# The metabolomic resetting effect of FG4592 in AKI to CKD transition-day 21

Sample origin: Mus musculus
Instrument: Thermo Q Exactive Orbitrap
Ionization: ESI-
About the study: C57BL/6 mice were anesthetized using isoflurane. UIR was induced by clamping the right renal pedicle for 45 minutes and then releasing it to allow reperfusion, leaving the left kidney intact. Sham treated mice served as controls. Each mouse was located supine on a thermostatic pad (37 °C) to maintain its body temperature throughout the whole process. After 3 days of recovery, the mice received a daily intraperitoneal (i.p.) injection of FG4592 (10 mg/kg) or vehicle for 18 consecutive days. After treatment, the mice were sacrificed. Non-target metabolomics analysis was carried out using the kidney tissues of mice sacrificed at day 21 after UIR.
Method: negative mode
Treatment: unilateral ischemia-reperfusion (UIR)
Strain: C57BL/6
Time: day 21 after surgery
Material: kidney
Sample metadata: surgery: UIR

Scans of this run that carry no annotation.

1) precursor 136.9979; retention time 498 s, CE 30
93.0330:100 109.0029:23 93.0441:15 94.0283:8 94.0363:5 92.0489:3 65.9971:3 108.0439:2 99.9239:2 110.0231:2 109.0277:2 95.0235:2 80.9632:1 123.0310:1 109.0394:1

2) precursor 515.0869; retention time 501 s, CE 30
435.1304:100 273.0772:77 436.1323:12 515.0877:11 274.0814:5 61.9864:4 177.8734:2 274.1099:2 174.0285:2 169.9151:2 409.7401:2 145.0788:2

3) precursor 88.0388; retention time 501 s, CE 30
88.0388:100 59.0122:13 71.0123:13 72.9911:1

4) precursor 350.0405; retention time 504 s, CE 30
61.9868:100 116.9270:4 92.6750:3 162.2569:3 342.7557:3 160.3584:2 79.8361:2 52.3773:2 66.8536:2

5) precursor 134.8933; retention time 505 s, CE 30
134.8933:100 92.0238:43 107.0348:2 99.9241:2 65.0126:1

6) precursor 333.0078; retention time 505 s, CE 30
253.0507:100 154.9462:41 333.0083:23 254.0551:8 287.0454:7 172.9567:4 79.9556:2 155.9458:2 61.9863:1 137.9565:1 95.0899:1 102.1272:1

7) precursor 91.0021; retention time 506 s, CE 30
56.0757:100

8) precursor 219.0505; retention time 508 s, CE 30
76.0210:100 88.0389:80 146.0813:49 172.9567:20 139.0208:20 154.9462:16 175.1116:14 112.9842:10 166.8916:9 176.1169:9 66.0872:8 59.0235:8

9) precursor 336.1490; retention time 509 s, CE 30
336.1493:100 124.0059:41 61.9864:7 255.0672:2 253.0492:2 185.9742:2 211.8674:1 203.0953:1 147.8508:1 86.9646:1

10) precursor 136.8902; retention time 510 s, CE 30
136.8904:100 93.0331:57 109.0029:16 93.0441:8 94.0283:4 99.9241:3 92.0489:3 108.0437:1 109.0281:1 80.9632:1 95.0232:1 92.0239:1 65.9968:1 108.0553:1

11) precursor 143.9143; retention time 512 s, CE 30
99.9243:100 143.9144:19 100.9244:8 100.0751:6 115.9192:6 74.0229:4 101.0591:3 71.0121:3 102.0545:3 127.0389:2 58.0281:2 57.0328:1 59.0120:1 83.0485:1 100.0390:1 88.0387:1 99.0434:1 73.0277:1

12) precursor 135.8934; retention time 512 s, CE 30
92.0238:100 135.8934:52 93.0329:36 109.0028:12 92.0491:11 93.0271:7 99.9241:5 108.0439:5 80.9634:2 65.0128:2

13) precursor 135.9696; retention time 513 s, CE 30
92.0238:100 93.0329:86 135.9696:80 109.0030:18 93.0440:13 92.0490:11 108.0437:7 80.9633:6 99.9242:6 65.0127:5 65.9967:3 105.9583:2 94.0282:2 109.0397:1 131.1606:1 66.0079:1

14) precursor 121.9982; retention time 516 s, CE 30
94.0284:100 95.0124:11 61.9867:6 66.0334:5 65.9969:2 95.0317:2 121.9990:2 94.9790:1

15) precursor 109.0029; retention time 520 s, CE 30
109.0028:100 66.0333:82 64.0049:7 65.9969:6 81.0439:5 102.0367:5 67.0036:4 55.9077:4

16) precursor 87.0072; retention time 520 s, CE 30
87.0073:100 59.0121:11

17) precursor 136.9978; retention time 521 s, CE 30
93.0330:100 109.0029:24 93.0440:15 94.0281:10 92.0487:6 65.9967:4 99.9240:4 92.0236:2 66.0331:2 108.0437:2 94.0360:2 109.0280:1 95.0236:1 80.9633:1 109.0391:1 123.0311:1 108.0198:1

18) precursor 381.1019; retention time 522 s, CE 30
381.1017:100 301.1454:55 61.9865:4 253.1225:3 249.7990:2 258.8076:2 87.8810:2 172.1536:2 68.8895:2

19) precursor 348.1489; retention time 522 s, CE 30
124.0061:100 348.1495:13

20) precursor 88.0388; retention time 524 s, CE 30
88.0388:100 59.0123:12 71.0123:11 81.0127:1 60.9913:1

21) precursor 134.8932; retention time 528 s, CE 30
134.8933:100 92.0238:36 99.9240:2 107.0348:2 93.0274:1 65.0127:1 75.0070:1

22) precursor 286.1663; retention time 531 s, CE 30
74.0232:100 154.9462:57 286.1667:28 270.0545:13 172.9566:11 271.0569:5 112.0753:3 232.9236:2 269.0357:2 165.9899:1 257.1530:1

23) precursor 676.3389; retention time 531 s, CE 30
676.3384:100 369.2296:10 604.2482:3 86.0682:2 117.9644:2 72.9225:2

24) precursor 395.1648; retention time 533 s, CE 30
232.1338:100 266.1223:90 128.0340:82 61.9867:31 84.0437:16 203.0945:13 162.0210:12 271.7148:10 323.0547:8 145.8787:7 128.1147:7

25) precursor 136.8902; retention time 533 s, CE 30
136.8904:100 93.0330:84 109.0028:19 93.0440:11 94.0281:6 92.0490:5 108.0440:3 65.9968:2 99.9242:2 80.9633:2 95.0232:1 105.9587:1 92.0237:1

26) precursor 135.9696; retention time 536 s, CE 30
92.0238:100 93.0329:85 135.9697:65 109.0030:22 93.0272:12 92.0491:10 108.0437:9 65.0127:5 80.9634:5 99.9239:2 66.0080:2 94.0281:2 109.0392:1

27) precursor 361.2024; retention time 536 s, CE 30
361.2023:100 124.0055:6 189.0911:1 76.9054:1

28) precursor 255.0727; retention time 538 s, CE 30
237.1493:100 74.0232:65 82.0882:64 91.0168:60

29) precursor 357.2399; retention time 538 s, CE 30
130.0496:100 112.0388:11 86.0595:7 131.0527:3 113.0227:1

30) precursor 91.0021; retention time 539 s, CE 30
73.9773:100 52.9533:79

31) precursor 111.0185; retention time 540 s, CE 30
111.0185:100 66.0334:2

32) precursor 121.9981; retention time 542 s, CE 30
94.0283:100 95.0124:16 61.9866:7 66.0332:6 94.9789:3 121.9984:3 95.0316:2 65.9968:2 65.0710:1

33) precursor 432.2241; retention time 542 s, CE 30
61.9868:100 187.0963:3 116.9273:1 106.0218:1

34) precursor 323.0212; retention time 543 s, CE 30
154.9462:100 287.0468:22 172.9568:21 242.0907:17 146.0812:15 111.8661:14 178.1162:11 80.0677:10

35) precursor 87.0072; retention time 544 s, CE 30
87.0072:100 59.0120:11 59.9833:2 50.9362:2

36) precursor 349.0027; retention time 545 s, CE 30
269.0460:100 61.9868:63 349.0027:18 270.0497:7 268.1733:1 61.0693:1

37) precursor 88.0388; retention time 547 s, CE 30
88.0388:100 59.0123:10 71.0124:9 83.0162:1

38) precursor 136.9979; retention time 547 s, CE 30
93.0330:100 109.0029:28 93.0439:15 94.0283:11 92.0488:6 99.9240:5 108.0437:5 95.0233:4 94.0361:4 65.9967:4 136.9977:2 123.0307:1 80.9634:1 66.0329:1 110.0059:1 92.0238:1 110.0231:1

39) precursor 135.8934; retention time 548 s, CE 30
92.0238:100 135.8934:45 93.0328:41 109.0029:11 93.0271:9 92.0490:9 108.0440:5 80.9634:4 65.0128:4 99.9242:2 65.9968:1 105.9587:1

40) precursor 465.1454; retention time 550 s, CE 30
78.9574:100 465.1451:37 285.1263:29 61.9866:5 96.9676:2 286.1255:2 225.0856:2 157.8512:1 449.0191:1 129.0924:1 81.1169:1 76.9853:1

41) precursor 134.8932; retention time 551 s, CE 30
134.8933:100 92.0239:39 107.0347:2 99.9240:1

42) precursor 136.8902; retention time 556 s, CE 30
136.8904:100 93.0330:53 109.0029:16 93.0439:7 94.0283:4 92.0487:3 65.9967:2 99.9239:2 108.0436:2 80.9632:1 109.0390:1 92.0236:1 95.0237:1 65.0126:1

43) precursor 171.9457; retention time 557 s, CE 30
115.9192:100 171.9459:96 154.9461:96 130.0862:40 99.9242:39 74.0231:26 111.0802:14 93.0331:13 127.1112:7 144.0441:6 127.0752:6 127.9551:4 59.0121:4 86.0229:4 116.9198:3 110.0966:3 128.0707:3 129.0357:3 57.0328:3 61.9680:3

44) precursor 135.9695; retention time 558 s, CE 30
92.0238:100 135.9696:90 93.0329:82 109.0028:22 93.0272:13 93.0440:12 92.0489:9 80.9633:8 108.0438:8 99.9241:7 65.0126:6 65.9967:3 66.0331:2 109.0390:2 94.0280:2 105.9585:2 66.0079:1 108.8497:1

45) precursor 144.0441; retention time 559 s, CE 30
99.9242:100 144.0442:59 100.9243:14 115.9192:14 101.9224:11 100.0752:8 101.0593:7 74.0229:6 83.0483:5 102.0544:4 100.0387:4 57.0327:4 71.0120:4 127.0387:4 59.0120:2 99.0799:2 88.0388:2 85.0277:2 73.0276:2 99.0435:2 82.0642:2 58.0281:1 71.0488:1 131.9141:1 126.0547:1 111.9298:1

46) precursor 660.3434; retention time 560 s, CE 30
660.3432:100 151.8792:3 605.5464:3 95.0893:2 50.8984:2

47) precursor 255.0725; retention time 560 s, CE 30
237.8684:100 206.7740:63 209.0675:61 129.8973:60 85.9397:59 193.1593:58 117.0574:57 119.0748:51

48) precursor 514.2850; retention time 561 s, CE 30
514.2850:100 332.2067:1 61.9865:1 90.0195:1

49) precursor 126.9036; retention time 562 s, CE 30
126.9036:100 82.0281:12 84.0437:4 98.0229:4 85.0278:4 72.0072:3 56.9788:2 83.0484:2 53.0016:2 99.0434:2

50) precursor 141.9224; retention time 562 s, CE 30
99.9242:100 141.9225:11 100.9243:8 109.9324:7 100.0387:2 98.0597:1 97.9299:1 98.0230:1

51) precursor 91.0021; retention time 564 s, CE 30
83.0179:100 72.0156:96
